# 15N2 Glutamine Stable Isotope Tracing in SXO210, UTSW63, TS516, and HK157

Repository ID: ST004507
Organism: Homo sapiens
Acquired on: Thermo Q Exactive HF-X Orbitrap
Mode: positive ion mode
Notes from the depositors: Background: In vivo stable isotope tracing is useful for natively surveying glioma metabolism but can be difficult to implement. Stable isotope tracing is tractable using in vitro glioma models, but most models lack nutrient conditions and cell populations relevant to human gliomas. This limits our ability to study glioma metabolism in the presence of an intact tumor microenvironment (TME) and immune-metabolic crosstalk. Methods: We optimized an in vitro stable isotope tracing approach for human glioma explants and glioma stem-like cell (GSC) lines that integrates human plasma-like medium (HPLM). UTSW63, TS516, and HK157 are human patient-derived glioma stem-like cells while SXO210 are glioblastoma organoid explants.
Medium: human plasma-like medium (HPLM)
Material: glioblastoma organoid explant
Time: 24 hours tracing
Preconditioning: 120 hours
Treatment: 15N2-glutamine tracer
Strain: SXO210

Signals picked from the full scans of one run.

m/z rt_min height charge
187.126 2.86 1.9e5 -
373.349 2.86 1.6e5 -
212.152 2.86 1.6e5 -
336.242 2.86 1.5e5 -
119.126 2.86 1.3e5 -
461.285 2.86 1.1e5 -
213.232 2.86 1.1e5 -
371.326 2.86 1.0e5 -
314.340 2.86 9.0e4 -
664.456 2.86 8.4e4 -
551.631 2.86 7.7e4 -
186.112 2.86 7.3e4 -
372.185 2.86 6.6e4 -
207.017 2.88 5.9e5 -
188.127 2.88 1.9e5 -
128.070 2.88 1.2e5 -
72.081 2.88 1.1e5 -
304.202 2.88 9.1e4 -
452.392 2.88 8.7e4 -
258.169 2.88 8.6e4 -
109.076 2.88 8.6e4 -
169.001 2.88 6.3e4 -
151.096 2.90 4.3e5 -
230.174 2.90 3.8e5 -
225.196 2.90 3.1e5 -
130.089 2.90 2.6e5 -
173.078 2.90 2.5e5 -
110.071 2.90 1.4e5 -
333.114 2.90 6.8e4 -
376.356 2.92 3.1e5 -
249.144 2.92 2.1e5 -
590.424 2.92 1.3e5 -
272.149 2.92 1.3e5 -
311.293 2.92 1.3e5 -
79.990 2.92 1.1e5 -
228.122 2.92 8.7e4 -
251.053 2.92 7.5e4 -
254.210 2.92 7.1e4 -
128.106 2.92 6.0e4 -
91.054 2.94 6.3e5 -
96.922 2.94 4.9e5 -
112.895 2.94 4.7e5 -
318.278 2.94 3.5e5 -
155.154 2.94 3.1e5 -
398.239 2.94 1.8e5 -
229.140 2.94 1.8e5 -
80.948 2.94 1.4e5 -
139.914 2.94 1.4e5 -
143.118 2.94 1.1e5 -
332.170 2.94 1.1e5 -
437.192 2.94 9.2e4 -
123.117 2.94 8.4e4 -
124.112 2.94 7.6e4 -
210.997 2.94 7.4e4 -
748.538 2.94 7.2e4 -
534.310 2.94 6.4e4 -
138.066 2.94 5.9e4 -
207.123 2.96 7.1e5 -
428.372 2.96 4.4e5 -
212.101 2.96 4.2e5 -
148.101 2.96 2.4e5 -
172.116 2.96 2.1e5 -
546.398 2.96 1.8e5 1
252.156 2.96 1.5e5 -
298.309 2.96 1.5e5 -
148.102 2.96 1.2e5 -
498.398 2.96 9.7e4 -
449.325 2.96 8.7e4 -
338.289 2.96 8.3e4 -
212.106 2.96 7.0e4 -
121.064 2.96 6.3e4 -
89.071 2.98 1.4e5 -
336.146 2.98 1.2e5 -
146.081 2.98 1.1e5 -
300.200 2.98 1.1e5 -
529.412 2.98 5.7e4 -
191.092 2.98 5.4e4 -
194.997 3.00 1.8e5 -
89.079 3.00 1.6e5 -
322.076 3.00 7.1e4 -
253.154 3.00 6.2e4 -
259.128 3.02 7.0e5 -
310.200 3.02 2.5e5 -
167.092 3.02 1.7e5 -
134.071 3.02 1.4e5 -
336.108 3.02 1.1e5 -
166.158 3.02 1.0e5 -
483.139 3.02 1.0e5 -
208.127 3.02 9.2e4 -
210.185 3.02 6.7e4 -
193.001 3.04 5.4e5 -
160.042 3.04 5.2e5 -
212.102 3.04 1.9e5 -
357.087 3.04 1.1e5 -
272.221 3.04 1.0e5 -
388.252 3.04 9.6e4 -
262.110 3.04 9.4e4 -
239.094 3.04 9.4e4 -
280.120 3.04 6.5e4 -
333.115 3.04 6.5e4 -
170.096 3.04 5.4e4 -
476.356 3.05 1.7e5 -
335.105 3.07 3.9e5 -
572.434 3.07 2.2e5 1
432.394 3.07 1.1e5 -
114.892 3.07 9.1e4 -
84.911 3.07 8.7e4 -
394.352 3.07 6.2e4 -
101.059 3.07 5.9e4 -
235.912 3.07 5.1e4 -
212.070 3.07 4.1e4 -
373.060 3.09 1.6e5 -
194.117 3.09 1.4e5 -
383.216 3.09 1.3e5 -
229.140 3.09 1.2e5 -
354.408 3.09 9.4e4 -
98.919 3.09 8.7e4 -
634.450 3.09 8.3e4 -
182.190 3.09 7.7e4 -
362.758 3.09 7.3e4 -
338.160 3.09 6.2e4 -
153.090 3.09 5.6e4 -
176.070 3.11 2.1e5 -
284.221 3.11 1.6e5 -
82.052 3.11 1.2e5 -
146.117 3.11 9.3e4 -
172.096 3.11 9.0e4 -
168.068 3.11 7.5e4 -
123.084 3.11 6.9e4 -
522.594 3.11 5.3e4 -
212.038 3.13 1.6e5 -
139.987 3.13 1.6e5 -
236.122 3.13 1.3e5 -
189.113 3.13 1.2e5 -
124.039 3.13 8.4e4 -
210.133 3.13 6.3e4 -
180.981 3.13 5.3e4 -
188.091 3.15 6.5e5 -
209.012 3.15 2.8e5 -
212.153 3.15 1.7e5 -
212.088 3.15 1.5e5 -
145.985 3.15 1.1e5 -
344.315 3.15 9.7e4 -
260.131 3.15 8.9e4 -
195.087 3.15 8.9e4 -
229.118 3.15 8.8e4 -
257.302 3.15 8.8e4 -
556.440 3.15 8.3e4 -
200.091 3.15 8.0e4 -
96.063 3.15 5.5e4 -
136.112 3.15 4.7e4 -
257.149 3.17 1.7e5 -
194.153 3.17 1.6e5 -
743.393 3.17 1.4e5 -
172.133 3.17 1.1e5 -
328.211 3.17 1.0e5 -
213.167 3.17 1.0e5 -
137.096 3.17 8.1e4 -
298.185 3.17 7.9e4 -
301.284 3.17 6.6e4 -
186.054 3.17 6.2e4 -
378.231 3.17 5.9e4 -
138.066 3.17 5.8e4 -
792.564 3.17 5.1e4 -
372.702 3.17 5.1e4 -
344.227 3.19 1.0e5 -
213.112 3.19 9.7e4 -
318.299 3.19 5.4e4 -
617.462 3.19 5.1e4 -
211.169 3.21 1.1e5 -
121.101 3.21 1.0e5 -
103.956 3.21 5.5e4 -
240.195 3.21 5.3e4 -
212.098 3.23 3.9e5 -
81.988 3.23 1.5e5 -
343.700 3.23 1.4e5 -
463.214 3.23 1.3e5 -
372.100 3.23 9.4e4 -
744.397 3.23 9.1e4 -
347.333 3.23 6.5e4 -
178.107 3.23 6.0e4 -
147.983 3.23 5.2e4 -
385.378 3.23 4.9e4 -
155.106 3.23 4.8e4 -
116.107 3.25 2.2e5 -
268.099 3.25 1.5e5 -
212.153 3.25 1.5e5 -
467.165 3.25 1.3e5 -
686.391 3.25 1.2e5 -
238.054 3.25 1.1e5 -
393.284 3.25 1.1e5 -
88.021 3.25 8.7e4 -
211.107 3.25 8.1e4 -
529.412 3.25 7.5e4 -
98.060 3.25 6.3e4 -
485.386 3.25 6.2e4 -
212.089 3.26 2.5e5 -
372.200 3.26 1.3e5 -
599.351 3.26 1.0e5 -
174.112 3.26 6.7e4 -
